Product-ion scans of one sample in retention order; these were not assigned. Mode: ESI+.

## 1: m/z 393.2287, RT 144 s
(149.0227,100)
(155.1024,58)
(167.0335,88)
(197.0861,67)
(200.1269,67)
(205.0678,61)
(209.0883,76)
(213.0474,76)
(220.0808,58)
(244.0758,61)
(261.1269,39)
(265.1196,88)
(314.0311,64)
(347.1919,64)
(351.1373,94)
(351.2081,61)
(374.2038,61)
(378.1794,58)
(390.9359,61)
(391.1560,64)
(391.1862,48)

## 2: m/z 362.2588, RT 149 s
(105.0359,21)
(137.0555,9)
(163.0745,100)
(164.0767,30)
(165.0821,7)
(167.0298,8)
(173.1175,12)
(181.1611,8)
(198.0872,10)
(198.9809,8)
(211.1073,8)
(232.0728,9)
(238.0808,10)
(247.1352,8)
(261.1365,8)
(263.1290,9)
(273.0966,8)
(280.1663,8)
(285.2407,10)
(289.1423,9)
(296.1895,8)
(341.9988,9)
(345.1844,9)
(360.2068,10)
(360.6710,11)

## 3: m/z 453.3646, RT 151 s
(103.0515,71)
(129.1044,69)
(135.0839,77)
(139.0478,57)
(139.0947,57)
(141.0736,54)
(163.1116,54)
(167.0684,57)
(177.1044,51)
(182.1613,60)
(197.0701,57)
(206.1196,69)
(227.0934,63)
(227.1353,66)
(239.0882,57)
(247.0603,69)
(253.0999,63)
(261.1301,57)
(268.1646,54)
(303.0862,54)
(359.2604,54)
(379.1657,57)
(398.3766,54)
(413.2690,54)
(435.3269,94)
(436.3411,43)
(451.2142,94)
(451.2492,100)

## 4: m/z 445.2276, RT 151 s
(111.0416,6)
(117.0679,8)
(119.0890,6)
(128.0606,6)
(131.0869,8)
(133.0123,9)
(133.0971,6)
(134.1013,6)
(137.0203,6)
(147.0782,13)
(153.0909,7)
(159.0792,7)
(177.1124,7)
(193.0843,10)
(196.0902,11)
(199.1100,12)
(205.0420,7)
(220.1219,6)
(222.1116,7)
(233.0795,6)
(235.1314,11)
(244.0880,7)
(247.1348,6)
(265.1425,100)
(266.1438,11)
(271.2403,7)
(281.1357,6)
(285.0338,6)
(313.1648,8)
(315.0569,7)
(335.1143,6)
(338.2004,6)
(395.2321,10)
(397.8015,9)
(436.6591,7)
(443.1668,6)

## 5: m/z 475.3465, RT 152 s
(120.0870,48)
(133.0851,100)
(141.0642,37)
(149.0201,44)
(167.9536,38)
(170.0653,44)
(177.0610,50)
(178.1143,31)
(201.0222,42)
(221.1378,31)
(225.0726,37)
(233.0746,42)
(253.0873,40)
(271.0832,44)
(271.1160,40)
(273.0278,44)
(278.1489,29)
(279.1192,37)
(283.2599,44)
(295.0958,38)
(299.0969,33)
(315.0500,42)
(337.1082,37)
(355.0748,42)
(415.2586,31)
(433.0274,38)
(443.1811,37)
(454.1554,40)
(455.2909,44)
(456.2619,42)
(457.3174,38)
(459.2772,98)
(460.2874,50)
(467.7030,46)
(472.2760,37)
(473.2746,37)

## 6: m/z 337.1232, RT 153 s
(171.0338,79)
(206.0968,100)
(214.0901,96)
(239.2327,83)
(246.1611,88)
(279.1158,79)
(291.8907,79)
(335.1489,58)
(335.1791,62)
(335.2162,83)

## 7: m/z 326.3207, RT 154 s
(95.0900,5)
(105.0715,5)
(107.0481,8)
(113.1317,5)
(117.0734,5)
(123.1189,5)
(128.1506,5)
(131.0476,5)
(135.1158,5)
(137.1327,12)
(139.0806,5)
(141.0925,5)
(145.0471,5)
(201.1857,9)
(209.1793,6)
(211.0352,5)
(213.1924,5)
(215.2060,6)
(216.0847,5)
(227.1623,5)
(229.2153,7)
(233.1008,5)
(237.2105,5)
(239.1066,6)
(247.2344,5)
(249.2672,10)
(253.0556,5)
(258.1828,5)
(265.2522,5)
(267.2678,19)
(268.2795,5)
(269.1344,7)
(285.2782,100)
(286.2790,27)
(303.2870,19)
(304.2910,9)

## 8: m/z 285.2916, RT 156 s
(93.0692,32)
(95.0843,41)
(103.0737,90)
(107.0864,44)
(109.0395,28)
(111.0777,30)
(115.0856,30)
(117.0914,54)
(118.0931,44)
(121.1000,49)
(125.0947,86)
(129.0899,28)
(131.1119,31)
(135.1155,51)
(137.1309,28)
(145.1143,28)
(153.1240,87)
(159.1363,40)
(163.1512,30)
(165.0956,30)
(173.1558,54)
(187.1702,46)
(188.1692,31)
(191.1399,32)
(191.1761,30)
(201.1859,33)
(209.1872,64)
(213.1315,31)
(215.2021,40)
(223.2049,36)
(238.1608,32)
(247.2397,46)
(248.2472,46)
(267.1928,30)
(283.1158,45)
(283.1567,100)

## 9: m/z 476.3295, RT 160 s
(131.0659,5)
(133.0851,29)
(134.0876,6)
(156.9924,6)
(161.1144,5)
(165.0855,6)
(175.0983,5)
(195.1201,5)
(205.0877,5)
(213.0406,5)
(221.1361,12)
(229.0060,5)
(233.0766,5)
(238.1424,5)
(241.1031,5)
(254.1354,5)
(265.1603,7)
(277.1429,6)
(283.0894,5)
(283.1830,5)
(293.1388,5)
(303.1072,6)
(307.1440,6)
(309.1960,8)
(310.1941,6)
(353.2154,7)
(353.6677,5)
(398.1984,6)
(410.1974,5)
(413.4695,6)
(415.2486,8)
(441.2599,7)
(459.2797,100)
(460.2876,16)
(461.2731,10)
(463.1909,5)

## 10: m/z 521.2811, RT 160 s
(114.1045,18)
(133.0857,18)
(143.1023,19)
(144.0791,23)
(149.0468,19)
(149.0638,20)
(193.0938,18)
(235.1116,19)
(237.1402,22)
(269.1261,18)
(271.0932,22)
(293.1728,22)
(303.2388,20)
(305.1911,18)
(306.2026,23)
(321.1669,23)
(330.1325,19)
(330.1578,23)
(337.0970,26)
(359.1552,19)
(379.1428,19)
(408.2387,19)
(442.4910,23)
(461.2204,19)
(480.4907,22)
(498.4929,55)
(501.2808,35)
(501.7973,18)
(503.3050,100)
(507.4962,24)
(519.1343,31)

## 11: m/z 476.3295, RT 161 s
(110.0696,4)
(117.0863,3)
(131.0727,3)
(133.0858,23)
(135.0863,3)
(137.0612,4)
(163.0278,4)
(175.0973,5)
(177.0319,4)
(177.1124,21)
(178.1102,4)
(195.1185,3)
(219.1212,4)
(221.1383,10)
(222.1443,3)
(228.1403,5)
(239.1600,3)
(265.1657,5)
(283.1748,8)
(285.0966,4)
(327.1994,6)
(328.2206,3)
(333.2137,4)
(371.2306,13)
(386.2054,4)
(405.2674,4)
(415.2550,9)
(436.1319,3)
(437.1538,3)
(439.1488,4)
(442.2734,4)
(458.2665,5)
(459.2785,100)
(460.2811,36)
(460.4201,3)
(461.2792,6)

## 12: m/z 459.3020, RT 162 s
(84.9274,8)
(129.9915,10)
(133.0862,100)
(135.0839,10)
(145.0663,10)
(152.0643,10)
(160.9932,8)
(161.0916,8)
(165.0956,10)
(177.1129,28)
(178.1164,15)
(189.0931,21)
(214.1340,8)
(221.1385,27)
(226.1147,8)
(239.1510,13)
(257.1474,16)
(263.1499,8)
(265.1632,22)
(272.1645,9)
(273.1099,8)
(277.1508,8)
(281.0957,8)
(309.1842,9)
(317.0610,10)
(326.1742,8)
(327.2105,17)
(371.2279,26)
(373.1389,13)
(385.2643,9)
(388.9765,10)
(423.2450,9)
(442.2356,9)
(443.2292,9)
(457.1999,18)
(457.2385,10)

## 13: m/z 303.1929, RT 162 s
(115.0984,40)
(119.0890,45)
(131.0828,33)
(132.0647,49)
(142.0838,40)
(152.0839,36)
(177.0504,36)
(214.1282,38)
(228.1522,40)
(229.1112,36)
(241.0659,38)
(249.1836,40)
(249.2150,36)
(257.1010,49)
(260.0894,42)
(269.1879,36)
(278.3026,36)
(279.0727,64)
(285.1669,35)
(285.2783,100)
(301.1304,38)
(301.2237,29)

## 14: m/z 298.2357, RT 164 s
(96.0444,6)
(99.1159,7)
(107.0823,8)
(117.0917,7)
(124.1185,7)
(125.1325,10)
(132.1059,8)
(135.1150,7)
(136.1189,7)
(147.1017,12)
(157.1244,8)
(165.1110,12)
(166.0576,7)
(181.0703,7)
(182.0830,7)
(187.1718,7)
(191.1124,8)
(205.1438,7)
(211.0786,7)
(212.0777,8)
(221.1172,8)
(229.0331,7)
(239.1221,7)
(239.2359,18)
(240.2375,11)
(244.0664,8)
(253.1348,8)
(257.2491,100)
(258.2500,47)
(261.1046,7)
(275.2578,21)
(279.1418,12)
(281.1920,23)
(282.1935,7)
(296.1521,8)
(296.1898,8)

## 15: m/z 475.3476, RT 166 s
(96.0795,79)
(116.0581,96)
(150.0533,96)
(165.0573,96)
(188.0983,83)
(191.0932,92)
(265.1497,75)
(277.1428,62)
(318.1524,79)
(395.4180,79)
(429.1473,92)
(457.3260,100)
(473.2923,54)

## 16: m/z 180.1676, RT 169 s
(97.0661,8)
(98.9754,7)
(107.0699,52)
(107.0895,8)
(108.0060,7)
(110.0717,8)
(116.0688,9)
(119.0522,9)
(119.0826,11)
(123.0822,13)
(125.0569,7)
(133.0697,10)
(135.0840,7)
(137.0622,9)
(137.0948,8)
(141.9606,6)
(145.1220,9)
(147.0442,11)
(149.0759,8)
(152.9830,5)
(153.0504,8)
(153.9827,8)
(158.0503,10)
(159.0667,9)
(161.0627,11)
(163.0380,7)
(163.0786,8)
(163.1329,100)
(164.1359,12)
(165.0903,6)

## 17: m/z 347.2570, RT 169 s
(91.0548,6)
(106.0357,6)
(129.0548,7)
(133.0866,5)
(137.0413,6)
(137.0739,6)
(151.0392,4)
(151.0975,7)
(153.0592,6)
(163.0786,6)
(165.0778,6)
(181.0598,6)
(185.0773,4)
(185.1150,100)
(186.1179,25)
(211.0324,7)
(217.0709,6)
(219.1379,6)
(225.1442,6)
(233.0553,6)
(240.1377,6)
(241.1431,7)
(250.1198,6)
(273.0772,8)
(291.1128,4)
(293.1727,6)
(295.1262,5)
(306.1628,7)
(330.1830,7)
(331.1405,5)
(345.1832,8)

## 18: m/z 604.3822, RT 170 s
(111.0406,9)
(114.9662,9)
(121.0388,10)
(129.0570,10)
(133.0843,10)
(155.1816,9)
(168.0748,8)
(170.0032,10)
(197.1093,8)
(199.0960,9)
(215.1332,8)
(232.1881,10)
(239.0606,12)
(247.1104,10)
(263.1346,10)
(266.1662,9)
(267.1582,9)
(268.1648,10)
(283.1898,8)
(305.1251,9)
(305.1559,12)
(315.1595,10)
(317.1002,9)
(358.1423,9)
(393.1994,10)
(423.2183,9)
(499.2707,11)
(502.0912,8)
(541.0743,9)
(587.3266,100)
(588.3289,37)
(588.4053,9)
(589.3294,26)
(590.3323,9)
(602.0936,9)
(602.2058,11)

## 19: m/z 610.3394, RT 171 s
(133.0855,98)
(143.0452,40)
(163.0786,36)
(182.0830,43)
(226.1358,36)
(255.0998,42)
(263.1034,45)
(265.1641,79)
(267.1539,79)
(269.1587,36)
(275.1674,36)
(303.0861,91)
(305.1285,36)
(313.0945,38)
(327.0906,36)
(327.1625,38)
(328.0370,38)
(333.0795,45)
(345.1241,38)
(357.0745,42)
(365.1354,40)
(371.1907,38)
(426.8522,43)
(449.1451,34)
(450.2533,36)
(473.4435,45)
(490.1305,36)
(536.9570,38)
(558.7296,40)
(567.1022,55)
(574.2406,45)
(579.1678,49)
(591.3676,92)
(607.3690,42)
(607.8247,43)
(608.3864,100)

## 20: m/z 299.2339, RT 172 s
(95.0901,6)
(97.0642,6)
(100.1120,5)
(105.0369,6)
(105.0756,6)
(107.0494,5)
(109.1018,11)
(117.0906,5)
(123.0441,5)
(135.0401,5)
(138.1374,6)
(139.1487,6)
(153.1328,5)
(181.1185,6)
(183.1577,5)
(193.1462,5)
(199.1802,5)
(200.1860,5)
(204.0725,6)
(210.1409,6)
(238.1761,5)
(239.2377,47)
(240.2386,13)
(249.0425,6)
(254.0181,5)
(257.2477,100)
(258.2490,20)
(259.2562,10)
(266.1597,6)
(270.0564,6)
(275.2563,17)
(279.0662,5)
(290.1983,6)
(290.7052,14)
(291.2018,5)
(291.7004,6)

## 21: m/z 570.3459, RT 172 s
(148.9837,77)
(156.0745,100)
(162.0975,77)
(170.0991,77)
(183.1577,77)
(185.0460,81)
(205.0507,73)
(219.1026,73)
(267.1602,69)
(285.1270,81)
(287.1514,77)
(291.1711,92)
(303.1568,81)
(308.9606,81)
(325.1948,77)
(337.1046,77)
(341.7969,73)
(375.1851,77)
(405.1894,69)
(413.0450,92)
(416.2433,81)
(432.1427,88)
(489.6948,73)
(498.6623,92)
(553.2633,77)
(568.1158,69)
(568.2964,62)
(568.3706,62)

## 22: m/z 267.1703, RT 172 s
(95.0840,15)
(99.0427,13)
(103.0616,17)
(109.0997,14)
(115.0506,23)
(127.0744,11)
(129.0705,13)
(131.0464,13)
(138.0719,18)
(139.1158,14)
(149.0589,15)
(155.1370,14)
(161.0967,14)
(173.0562,9)
(190.0648,11)
(198.0986,13)
(199.0966,17)
(211.1942,13)
(217.0533,18)
(229.1203,16)
(235.0963,15)
(247.0902,14)
(249.1133,100)
(249.1837,13)
(250.1136,24)
(251.1900,15)
(261.1752,18)
(265.1394,24)
(265.2556,13)

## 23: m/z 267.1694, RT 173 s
(109.1007,14)
(115.0531,17)
(124.0850,16)
(128.0594,17)
(129.0683,14)
(131.0545,22)
(131.0818,30)
(133.0972,16)
(145.0688,27)
(149.1002,21)
(157.0596,15)
(171.0859,15)
(187.0963,15)
(189.0922,16)
(189.1250,22)
(206.0904,14)
(209.1219,15)
(211.2058,14)
(216.0790,15)
(217.0890,16)
(219.0974,18)
(229.2227,17)
(244.9960,17)
(249.1129,100)
(249.1475,14)
(250.1169,27)
(265.1455,29)

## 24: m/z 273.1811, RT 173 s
(136.0795,30)
(141.0879,34)
(145.1239,31)
(170.0395,29)
(184.1438,27)
(187.1751,27)
(206.0854,29)
(209.1133,31)
(226.1059,39)
(231.0610,21)
(232.1821,29)
(237.1065,29)
(256.9258,30)
(257.2460,100)
(271.1536,19)

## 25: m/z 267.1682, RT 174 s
(95.0867,28)
(97.1014,29)
(98.9893,36)
(109.1018,26)
(111.0312,28)
(117.0898,28)
(120.0783,24)
(121.0979,27)
(125.0925,28)
(139.0690,32)
(139.1112,26)
(141.0879,29)
(147.0462,31)
(151.1147,31)
(151.1474,24)
(163.1245,31)
(169.0997,33)
(171.0807,24)
(190.0612,62)
(193.1215,26)
(201.0759,29)
(205.0108,28)
(205.0846,54)
(221.0818,32)
(225.1055,28)
(229.2287,29)
(247.2324,28)
(248.1398,28)
(249.1108,100)
(250.1252,26)
(251.0641,32)
(251.1845,41)
(258.1190,35)
(265.0722,27)
(265.1421,44)
(265.1941,27)

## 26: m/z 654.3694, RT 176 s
(133.0867,23)
(177.1151,27)
(181.0519,33)
(181.1024,26)
(183.0285,27)
(222.0969,34)
(267.1564,37)
(294.0717,22)
(314.2002,32)
(326.3467,27)
(327.1517,30)
(330.0999,26)
(355.0711,18)
(360.0109,26)
(393.1927,27)
(469.1846,29)
(490.2141,27)
(591.3267,33)
(593.2524,27)
(634.2887,18)
(635.3820,100)
(636.3946,41)
(645.9711,30)
(650.3900,36)
(651.4033,30)
(652.3408,21)
(652.4069,78)

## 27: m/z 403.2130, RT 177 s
(114.9492,6)
(133.0867,12)
(156.0273,8)
(177.1130,9)
(180.1031,9)
(185.1165,100)
(186.1175,10)
(193.0054,7)
(217.1119,7)
(218.7761,7)
(227.1175,7)
(228.1614,7)
(231.1011,8)
(242.1848,7)
(243.1200,9)
(252.0700,7)
(255.1634,7)
(258.1542,9)
(260.0519,7)
(260.1642,7)
(261.0404,7)
(261.0853,7)
(274.0703,8)
(286.2089,8)
(319.1798,8)
(324.1274,7)
(332.1948,8)
(347.1771,7)
(349.2695,7)
(353.1930,9)
(360.1649,7)
(363.2056,8)
(378.1601,8)
(383.1625,8)
(401.1207,10)
(401.1874,8)

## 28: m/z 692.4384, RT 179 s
(105.0370,8)
(115.9404,9)
(123.0463,9)
(133.0857,8)
(133.9864,9)
(136.0842,8)
(177.1131,10)
(179.0663,10)
(199.0933,9)
(221.1321,10)
(223.9824,8)
(224.1759,11)
(254.9063,9)
(257.0885,9)
(261.1143,8)
(285.1270,9)
(287.0943,10)
(295.1267,10)
(301.1031,8)
(307.1219,8)
(315.1949,8)
(321.1777,9)
(372.2451,12)
(393.2114,12)
(437.2456,9)
(441.2666,9)
(448.1088,8)
(451.2328,10)
(504.0518,9)
(626.2903,8)
(649.2905,11)
(675.1705,6)
(675.3777,100)
(676.3795,25)
(679.4062,20)
(689.5165,11)

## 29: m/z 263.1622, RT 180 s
(97.1032,5)
(102.0952,4)
(107.0834,9)
(108.0619,4)
(109.1018,5)
(110.0584,6)
(125.0951,32)
(126.0996,9)
(127.1130,5)
(135.0825,5)
(135.1141,5)
(137.1358,5)
(142.0863,6)
(153.0935,9)
(170.0784,5)
(171.1013,43)
(172.1038,14)
(173.1386,5)
(189.1118,29)
(190.0613,6)
(205.0844,20)
(205.9942,6)
(206.0855,5)
(207.0986,5)
(209.1521,11)
(210.1612,6)
(227.1276,100)
(227.1656,5)
(228.1311,27)
(232.0337,5)
(235.0629,7)
(243.1790,5)
(245.1377,72)
(246.1409,27)
(247.1074,5)
(261.1153,9)

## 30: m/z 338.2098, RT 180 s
(128.0405,38)
(133.0839,51)
(155.0702,35)
(159.0869,41)
(163.0889,33)
(177.1147,62)
(179.0694,32)
(181.0891,33)
(197.1119,38)
(199.0941,33)
(208.0968,32)
(210.1093,33)
(219.1157,38)
(227.1176,60)
(228.1254,32)
(229.1686,35)
(236.1157,36)
(239.1461,35)
(241.1340,35)
(242.1384,33)
(246.1083,36)
(263.1496,63)
(287.1582,40)
(296.2104,57)
(303.2458,36)
(305.1654,46)
(313.2098,41)
(316.1734,36)
(316.6812,40)
(317.1746,33)
(329.1882,100)
(329.6823,49)
(330.1832,35)
(331.2484,36)
(334.1776,36)
(336.0725,36)

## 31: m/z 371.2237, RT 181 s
(93.0683,8)
(105.0695,8)
(107.0870,11)
(109.1017,15)
(119.0852,22)
(121.0607,8)
(121.0985,12)
(133.1011,100)
(134.1055,16)
(135.1124,13)
(137.0964,53)
(138.1003,14)
(146.0907,8)
(147.1185,8)
(149.1317,23)
(173.1377,13)
(175.1591,9)
(177.1060,8)
(185.1147,40)
(191.1418,92)
(192.1459,10)
(193.1554,21)
(195.1213,11)
(209.1559,41)
(210.1539,24)
(211.1731,25)
(215.1798,8)
(236.1370,15)
(265.1616,8)
(281.0824,8)
(312.1208,8)
(339.1189,8)
(348.1668,8)
(360.2108,9)
(369.2205,15)
(369.3514,12)

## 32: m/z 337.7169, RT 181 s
(111.0479,26)
(133.0808,45)
(155.1023,27)
(166.0876,27)
(171.0052,32)
(173.0810,24)
(193.1600,22)
(206.1396,23)
(209.1219,22)
(209.1708,22)
(226.1955,22)
(233.0219,22)
(233.0674,24)
(236.9687,22)
(244.1161,29)
(245.0271,23)
(253.1253,30)
(255.2300,25)
(276.1591,44)
(285.1625,48)
(293.1284,22)
(301.2029,22)
(303.1128,25)
(307.1809,27)
(318.1982,23)
(318.6961,47)
(319.1142,23)
(319.1673,23)
(320.7002,29)
(321.1632,24)
(323.1508,25)
(329.1844,100)
(329.6927,79)
(330.1904,24)
(335.1501,25)
(336.1306,33)

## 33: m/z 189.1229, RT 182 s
(93.0672,8)
(97.1011,30)
(103.9820,6)
(107.0846,19)
(116.9649,6)
(119.9694,7)
(122.0844,6)
(125.0962,100)
(126.0990,16)
(129.0706,6)
(135.0540,6)
(135.0788,19)
(136.0887,7)
(141.0690,6)
(143.1046,9)
(144.0457,8)
(144.1197,6)
(145.0137,6)
(149.9685,4)
(152.9803,6)
(153.0900,11)
(160.0512,6)
(166.9837,6)
(167.0094,6)
(167.9777,6)
(171.1030,69)
(172.1022,16)
(174.0947,6)
(177.9564,6)

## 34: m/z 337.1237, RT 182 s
(105.0675,40)
(130.0822,46)
(131.0818,40)
(133.0856,79)
(139.0736,44)
(146.0931,46)
(147.1002,54)
(149.0905,44)
(155.1048,46)
(156.0670,40)
(164.1009,48)
(168.1058,50)
(176.1020,40)
(177.1060,48)
(205.0564,50)
(205.0877,42)
(227.1234,40)
(237.0514,48)
(239.1405,54)
(242.1105,52)
(255.1220,50)
(277.1361,38)
(283.1529,42)
(291.7549,44)
(301.1547,42)
(317.0541,48)
(335.1495,83)
(335.1839,100)
(335.2316,35)

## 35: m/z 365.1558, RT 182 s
(111.0563,70)
(119.0847,76)
(121.0388,67)
(121.0651,64)
(134.0941,76)
(137.0995,67)
(149.0225,58)
(160.0864,67)
(161.0538,64)
(162.1330,70)
(177.1166,61)
(185.1141,52)
(218.1267,70)
(234.0580,64)
(236.1403,100)
(252.2057,58)
(268.7022,73)
(277.1796,61)
(283.2131,67)
(309.2006,52)
(312.2087,73)
(331.1537,49)
(340.7318,67)
(353.1631,70)
(362.2740,64)
(363.1808,97)
(363.2236,58)

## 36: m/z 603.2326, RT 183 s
(181.0516,25)
(197.0757,27)
(205.0935,10)
(209.0526,10)
(218.0710,11)
(223.1174,12)
(227.0603,14)
(239.0914,10)
(245.0681,37)
(247.0980,12)
(261.0757,12)
(265.1089,17)
(266.1144,22)
(291.1203,11)
(321.1170,11)
(327.0943,12)
(328.1343,11)
(331.1086,14)
(358.2590,11)
(366.1481,11)
(393.1901,11)
(414.1393,12)
(414.2604,15)
(415.1614,100)
(415.4731,12)
(416.1659,24)
(432.2172,12)
(489.3123,13)
(498.1875,12)
(519.1673,10)
(531.3192,13)
(558.1988,12)
(589.8436,10)
(594.1440,11)
(596.3510,10)
(600.2804,11)

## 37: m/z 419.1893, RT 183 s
(115.0558,14)
(117.0686,16)
(128.0607,15)
(130.0437,14)
(145.0636,23)
(156.0559,34)
(157.0626,19)
(167.0697,32)
(173.0600,12)
(190.0644,32)
(202.0659,20)
(203.0676,16)
(205.0865,100)
(206.0913,22)
(207.0590,15)
(217.0849,69)
(218.0875,37)
(223.0966,16)
(232.1336,11)
(235.0958,60)
(236.0455,13)
(236.1009,14)
(247.0699,13)
(247.0961,33)
(265.1045,45)
(269.0798,26)
(277.0870,11)
(310.0976,11)
(315.0852,12)
(330.1070,37)
(331.1154,11)
(339.1118,12)
(351.1186,12)
(371.1526,11)
(383.1570,20)
(401.1642,32)

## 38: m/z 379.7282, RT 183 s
(122.0647,8)
(135.0401,8)
(151.1025,9)
(167.0742,9)
(172.1042,9)
(177.1113,14)
(189.1111,41)
(195.0880,9)
(248.1384,43)
(252.1316,9)
(272.1745,9)
(274.1461,10)
(281.0592,9)
(285.1526,8)
(303.1423,17)
(334.1835,10)
(341.3414,10)
(360.2084,19)
(360.7069,17)
(361.0454,8)
(362.2325,10)
(365.1520,9)
(368.7271,34)
(369.2228,25)
(369.7228,18)
(371.1975,100)
(371.6984,33)
(372.2012,22)
(376.7503,10)
(377.7240,9)

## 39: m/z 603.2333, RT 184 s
(123.0507,11)
(145.0640,8)
(150.0534,9)
(171.0312,8)
(180.0978,9)
(191.0428,8)
(197.0814,11)
(205.0849,11)
(207.0627,8)
(209.0503,11)
(210.0549,10)
(227.0594,34)
(229.0873,8)
(233.0774,8)
(245.0699,89)
(249.0614,9)
(260.1000,9)
(263.0785,25)
(265.0986,9)
(267.1272,8)
(279.0894,9)
(291.1339,8)
(297.1265,9)
(324.1345,9)
(337.1008,8)
(360.1468,8)
(413.2604,14)
(415.1627,100)
(416.1639,23)
(425.2108,9)
(433.1753,11)
(454.2743,9)
(571.0056,8)
(594.6237,9)
(597.8521,8)
(598.3480,9)

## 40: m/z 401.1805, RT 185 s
(95.0533,5)
(133.0886,7)
(137.0646,5)
(144.0791,5)
(144.1054,6)
(166.0883,5)
(168.0800,7)
(191.1757,5)
(195.0658,5)
(198.0874,5)
(198.1196,5)
(205.0657,5)
(209.1104,5)
(211.0945,100)
(212.0992,25)
(213.0677,5)
(222.0643,5)
(223.1530,5)
(240.0977,7)
(249.0771,7)
(272.1509,13)
(282.6948,6)
(296.1624,5)
(311.1241,8)
(329.1795,6)
(330.1036,5)
(330.2300,5)
(349.1432,5)
(369.7328,5)
(373.2045,6)
(383.1544,9)
(383.2755,9)
(390.7668,6)
(394.1777,5)
(398.7521,5)
(399.1824,6)

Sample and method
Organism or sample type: Homo sapiens
Mass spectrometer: maXis
Preparation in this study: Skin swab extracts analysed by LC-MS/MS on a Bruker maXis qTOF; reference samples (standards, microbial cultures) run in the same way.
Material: skin swab
Project: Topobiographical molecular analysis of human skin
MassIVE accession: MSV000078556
